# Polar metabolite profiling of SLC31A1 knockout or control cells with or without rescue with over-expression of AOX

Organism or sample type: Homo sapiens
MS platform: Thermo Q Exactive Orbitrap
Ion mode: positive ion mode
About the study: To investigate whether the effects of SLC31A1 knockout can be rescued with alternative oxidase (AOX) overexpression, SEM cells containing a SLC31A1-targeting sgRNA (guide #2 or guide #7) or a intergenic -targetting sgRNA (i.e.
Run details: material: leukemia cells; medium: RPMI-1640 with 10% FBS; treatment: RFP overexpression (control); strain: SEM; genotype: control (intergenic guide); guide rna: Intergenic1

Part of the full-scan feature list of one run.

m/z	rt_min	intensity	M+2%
395.080	11.04	2.8e4	-
472.129	11.07	2.8e5	-
243.050	11.07	2.8e5	-
381.042	11.07	2.2e5	-
388.144	11.07	1.9e5	-
370.096	11.07	1.2e5	-
160.076	11.07	1.1e5	-
503.102	11.07	7.2e4	-
229.046	11.07	7.0e4	-
299.037	11.07	5.8e4	-
195.029	11.07	5.8e4	-
462.145	11.07	4.7e4	-
744.079	11.07	4.7e4	-
538.141	11.07	4.7e4	-
463.089	11.07	4.0e4	-
372.091	11.07	4.0e4	-
457.058	11.07	3.9e4	-
425.083	11.07	3.8e4	-
387.051	11.07	3.5e4	-
429.062	11.07	3.5e4	-
175.181	11.07	3.3e4	-
327.079	11.09	3.9e5	-
350.155	11.09	1.7e5	-
343.053	11.09	9.4e4	-
375.052	11.09	7.6e4	-
287.087	11.09	5.7e4	-
394.095	11.09	5.7e4	-
355.097	11.09	5.6e4	-
253.034	11.09	4.5e4	-
149.064	11.09	4.2e4	-
386.092	11.09	3.8e4	-
158.045	11.09	3.8e4	-
462.992	11.09	3.7e4	-
137.023	11.09	3.6e4	-
151.039	11.09	3.4e4	-
127.039	11.09	3.2e4	-
223.024	11.09	3.2e4	-
367.071	11.09	3.2e4	-
468.133	11.09	3.0e4	-
412.107	11.12	7.4e4	-
265.055	11.12	6.7e4	-
112.049	11.12	6.5e4	-
363.150	11.12	5.6e4	-
329.048	11.12	5.3e4	-
404.080	11.12	4.1e4	-
227.184	11.12	3.5e4	-
549.109	11.12	3.2e4	-
241.155	11.12	3.0e4	-
531.097	11.12	2.5e4	-
560.123	11.14	4.1e4	-
542.117	11.14	3.9e4	-
103.058	11.14	2.8e4	-
162.055	11.14	2.8e4	-
288.071	11.17	1.0e5	-
458.113	11.17	6.7e4	-
153.066	11.17	3.4e4	-
449.103	11.17	3.3e4	-
89.071	11.17	3.0e4	-
196.982	11.17	3.0e4	-
426.006	11.20	3.1e5	-
346.087	11.20	8.4e4	-
460.129	11.20	6.8e4	-
398.071	11.20	3.2e4	-
354.083	11.22	2.7e5	-
112.051	11.22	1.3e5	-
359.038	11.22	7.9e4	-
330.029	11.22	7.7e4	-
467.020	11.22	6.5e4	-
463.991	11.22	3.9e4	-
323.060	11.22	3.2e4	-
382.096	11.22	3.0e4	-
181.009	11.25	2.1e5	-
353.087	11.25	6.4e4	-
450.066	11.25	4.4e4	-
532.131	11.25	3.7e4	-
423.123	11.25	3.4e4	-
514.120	11.25	3.1e4	-
445.110	11.27	4.6e4	-
236.124	11.27	4.1e4	-
427.098	11.30	7.2e4	-
417.064	11.30	6.7e4	-
175.144	11.30	6.0e4	-
410.091	11.30	3.9e4	-
189.040	11.30	3.0e4	-
114.055	11.30	2.6e4	-
469.130	11.30	2.6e4	-
746.095	11.32	1.6e5	-
645.128	11.32	1.2e5	-
706.078	11.32	9.4e4	-
291.032	11.32	7.4e4	-
303.032	11.32	6.1e4	-
430.119	11.32	5.5e4	-
422.091	11.32	5.1e4	-
618.445	11.32	4.1e4	-
444.078	11.32	4.1e4	-
493.059	11.32	4.0e4	-
383.060	11.32	3.1e4	-
496.110	11.32	3.0e4	-
516.119	11.32	3.0e4	-
155.107	11.32	2.9e4	-
383.092	11.35	1.1e5	-
705.934	11.35	9.1e4	-
706.364	11.35	9.0e4	-
521.113	11.35	7.6e4	-
374.091	11.35	5.7e4	-
478.087	11.35	5.6e4	-
320.108	11.35	4.9e4	-
705.791	11.35	4.6e4	-
344.108	11.35	4.3e4	-
384.112	11.35	4.0e4	-
302.098	11.35	3.8e4	-
267.118	11.35	3.6e4	-
352.123	11.35	3.5e4	-
310.112	11.35	3.3e4	-
207.124	11.35	2.7e4	-
507.097	11.37	1.8e5	-
484.276	11.37	7.6e4	-
225.072	11.37	7.4e4	-
348.074	11.37	6.4e4	-
446.094	11.37	4.2e4	-
216.050	11.37	4.2e4	-
360.053	11.37	4.1e4	-
468.097	11.37	3.3e4	-
231.061	11.37	3.3e4	-
512.124	11.37	3.0e4	-
142.050	11.37	2.7e4	-
242.642	11.40	3.2e5	-
247.056	11.40	2.2e5	-
328.087	11.40	1.5e5	-
617.944	11.40	1.3e5	-
319.076	11.40	1.3e5	-
706.221	11.40	1.2e5	-
617.818	11.40	9.8e4	-
465.085	11.40	4.0e4	-
229.034	11.40	3.7e4	-
386.128	11.40	3.7e4	-
462.054	11.40	3.4e4	-
356.118	11.40	2.8e4	-
139.018	11.40	2.7e4	-
236.052	11.43	3.4e5	17
443.051	11.43	3.3e5	-
465.032	11.43	1.6e5	-
618.069	11.43	1.4e5	-
165.051	11.43	1.4e5	-
247.045	11.43	1.2e5	-
315.067	11.43	1.0e5	-
323.045	11.43	9.9e4	-
445.096	11.43	8.3e4	-
460.078	11.43	8.0e4	-
200.041	11.43	8.0e4	-
197.023	11.43	7.4e4	-
238.038	11.43	6.1e4	-
270.002	11.43	5.7e4	-
434.092	11.43	5.3e4	-
194.030	11.43	5.3e4	-
207.061	11.43	5.1e4	-
286.055	11.43	5.1e4	-
823.759	11.43	5.0e4	-
228.975	11.43	4.2e4	-
500.161	11.43	3.9e4	-
174.998	11.45	1.5e5	-
213.036	11.45	1.3e5	-
254.062	11.45	1.0e5	-
211.019	11.45	9.8e4	-
165.068	11.45	9.4e4	-
82.014	11.45	8.9e4	-
274.041	11.45	7.4e4	-
486.125	11.45	6.8e4	-
193.009	11.45	5.5e4	-
141.051	11.45	4.7e4	-
409.076	11.45	4.7e4	-
196.025	11.45	4.5e4	-
126.055	11.45	3.8e4	-
199.108	11.45	3.5e4	-
386.080	11.45	3.3e4	-
515.101	11.45	3.3e4	-
73.065	11.45	3.1e4	-
618.194	11.48	8.8e4	-
156.991	11.48	5.6e4	-
289.066	11.48	4.8e4	-
372.016	11.48	3.5e4	-
190.119	11.48	3.2e4	-
491.103	11.48	2.5e4	-
410.072	11.50	1.6e5	-
359.059	11.50	1.4e5	-
388.047	11.50	8.9e4	-
706.507	11.50	5.0e4	-
467.114	11.50	4.4e4	-
209.044	11.50	2.7e4	-
428.082	11.53	3.6e5	-
988.109	11.53	6.5e4	-
987.908	11.53	4.7e4	-
988.309	11.53	4.6e4	-
618.145	11.53	3.5e4	-
344.058	11.53	3.1e4	-
395.080	11.53	3.1e4	-
203.150	11.55	2.5e5	-
231.097	11.55	1.1e5	-
427.086	11.55	1.0e5	-
255.009	11.55	9.4e4	-
495.095	11.55	9.2e4	-
590.088	11.55	7.6e4	-
117.114	11.55	6.8e4	-
433.038	11.55	5.6e4	-
207.109	11.55	5.6e4	-
404.117	11.55	5.6e4	-
259.092	11.55	3.7e4	-
444.378	11.55	3.4e4	-
153.066	11.55	3.1e4	-
376.086	11.58	1.6e5	-
490.140	11.58	1.0e5	-
830.504	11.58	4.2e4	-
220.093	11.58	3.3e4	-
172.061	11.58	2.8e4	-
180.087	11.60	2.5e5	-
613.154	11.60	2.4e5	12
184.108	11.60	2.0e5	-
449.089	11.60	1.1e5	-
616.158	11.60	4.6e4	-
475.083	11.60	3.7e4	-
186.076	11.60	2.9e4	-
168.123	11.60	2.6e4	-
409.096	11.63	2.6e5	-
454.096	11.63	1.3e5	-
343.065	11.63	7.3e4	-
617.693	11.63	5.5e4	-
485.090	11.63	3.9e4	-
641.144	11.63	3.6e4	-
399.053	11.63	3.1e4	-
510.145	11.63	3.0e4	-
369.053	11.63	2.8e4	-
126.128	11.63	2.8e4	-
249.072	11.66	1.4e5	-
183.029	11.66	1.2e5	-
245.077	11.66	1.2e5	-
337.076	11.66	7.6e4	-
119.090	11.66	2.8e4	-
263.087	11.68	2.6e5	-
411.112	11.68	2.6e5	-
312.092	11.68	2.4e5	-
514.121	11.68	4.3e4	-
572.144	11.68	3.8e4	-
333.021	11.68	3.1e4	-
721.502	11.68	2.8e4	-
84.064	11.68	2.7e4	-
340.122	11.71	1.5e5	-
486.108	11.71	1.5e5	-
830.421	11.71	5.5e4	-
215.081	11.71	5.0e4	-
491.064	11.71	4.6e4	-
142.939	11.71	4.5e4	-
532.132	11.73	7.9e4	-
523.972	11.73	5.0e4	-
280.066	11.73	3.5e4	-
212.165	11.73	2.7e4	-
384.076	11.76	3.4e5	12
547.973	11.76	1.2e5	-
389.032	11.76	1.1e5	-
401.102	11.76	4.0e4	-
370.077	11.76	3.6e4	-
313.095	11.76	3.2e4	-
152.053	11.76	2.9e4	-
406.058	11.76	2.7e4	-
372.034	11.76	2.7e4	-
152.056	11.78	2.8e5	-
356.081	11.78	2.5e5	-
484.975	11.78	2.4e5	-
506.942	11.78	8.3e4	-
208.093	11.78	7.8e4	-
302.050	11.78	5.7e4	-
522.009	11.78	4.3e4	-
227.183	11.78	3.1e4	-
502.002	11.81	1.8e5	-
507.026	11.81	9.1e4	-
621.439	11.81	6.1e4	-
299.039	11.81	5.6e4	-
301.066	11.81	3.9e4	-
425.092	11.81	3.8e4	-
292.982	11.81	3.3e4	-
139.018	11.81	2.6e4	-
466.012	11.83	2.9e5	-
310.008	11.83	5.2e4	-
487.995	11.83	4.4e4	-
240.142	11.83	3.7e4	-
546.131	11.83	3.1e4	-
315.174	11.83	2.9e4	-
297.056	11.86	2.2e5	15
262.050	11.86	2.0e5	-
993.301	11.86	1.0e5	-
315.067	11.86	9.9e4	-
256.030	11.86	9.4e4	-
215.016	11.86	9.1e4	-
621.314	11.86	6.4e4	-
243.965	11.86	5.7e4	-
194.085	11.86	5.4e4	-
157.170	11.86	3.5e4	-
198.149	11.86	3.2e4	-
296.097	11.86	3.1e4	-
186.077	11.86	2.7e4	-
147.055	11.86	2.6e4	-
133.069	11.86	2.6e4	-
710.216	11.88	2.4e5	-
993.502	11.88	1.6e5	-
370.096	11.88	1.3e5	-
994.103	11.88	7.7e4	-
516.120	11.88	6.9e4	-
710.646	11.88	6.0e4	-
618.146	11.88	5.6e4	-
830.587	11.88	5.1e4	-
993.100	11.88	4.8e4	-
152.092	11.88	4.2e4	-
274.041	11.88	4.1e4	-
828.921	11.88	3.6e4	-
823.592	11.88	3.3e4	-
236.998	11.88	3.2e4	-
421.097	11.88	3.2e4	-
333.086	11.88	3.1e4	-
207.062	11.88	3.1e4	-
317.048	11.91	2.4e5	-
828.086	11.91	2.2e5	-
363.066	11.91	1.9e5	-
710.502	11.91	8.7e4	-
455.023	11.91	8.2e4	-
352.086	11.91	6.8e4	-
250.988	11.91	6.1e4	-
345.050	11.91	4.9e4	-
906.005	11.91	3.6e4	-
84.064	11.91	3.0e4	-
89.107	11.91	2.6e4	-
188.176	11.94	3.7e5	-
709.930	11.94	2.7e5	-
827.919	11.94	1.6e5	-
993.702	11.94	1.4e5	-
993.903	11.94	1.1e5	-
585.127	11.94	7.2e4	-
827.752	11.94	7.1e4	-
529.081	11.94	6.8e4	-
621.189	11.94	5.8e4	-
482.114	11.94	3.7e4	-
100.076	11.94	2.8e4	-
709.786	11.96	2.7e5	-
427.107	11.96	5.9e4	-
602.155	11.96	4.9e4	-
475.107	11.96	3.6e4	-
304.023	11.96	3.3e4	-
429.063	11.96	3.3e4	-
521.075	11.96	2.7e4	-
357.042	11.99	1.9e5	-
455.102	11.99	1.2e5	-
341.002	11.99	5.5e4	-
266.051	11.99	5.2e4	-
362.082	11.99	5.0e4	-
507.054	11.99	5.0e4	-
292.988	11.99	4.6e4	-
646.142	11.99	4.4e4	-
567.116	11.99	3.9e4	-
649.097	11.99	3.9e4	-
315.033	11.99	2.6e4	-
623.102	11.99	2.5e4	-
709.643	12.01	1.0e5	-
398.994	12.01	9.4e4	-
493.080	12.01	7.4e4	-
269.029	12.01	5.7e4	-
515.101	12.01	3.6e4	-
607.111	12.01	3.5e4	-
488.124	12.04	1.5e5	-
710.359	12.04	1.2e5	-
397.097	12.04	4.3e4	-
175.181	12.04	3.9e4	-
394.095	12.04	2.7e4	-
142.086	12.04	2.5e4	-
710.073	12.06	3.2e5	-
320.060	12.06	1.7e5	-
606.083	12.06	1.0e5	-
621.564	12.06	5.4e4	-
523.129	12.06	3.4e4	-
536.007	12.06	2.5e4	-
493.095	12.06	2.5e4	-
165.087	12.09	3.0e5	-
483.991	12.09	1.4e5	-
342.042	12.09	8.0e4	-
404.047	12.09	5.8e4	-
381.081	12.09	4.7e4	-
284.991	12.09	4.3e4	-
365.050	12.09	3.6e4	-
387.033	12.09	3.3e4	-
433.038	12.09	2.9e4	-
427.025	12.11	5.7e4	-
505.959	12.11	5.6e4	-
141.066	12.11	3.8e4	-
379.024	12.11	3.3e4	-
380.117	12.11	2.6e4	-
399.091	12.14	2.7e5	-
405.043	12.14	2.2e5	-
382.077	12.14	1.9e5	-
485.053	12.14	1.6e5	-
468.097	12.14	6.4e4	-
508.129	12.14	3.9e4	-
473.090	12.14	3.9e4	-
383.060	12.14	3.7e4	-
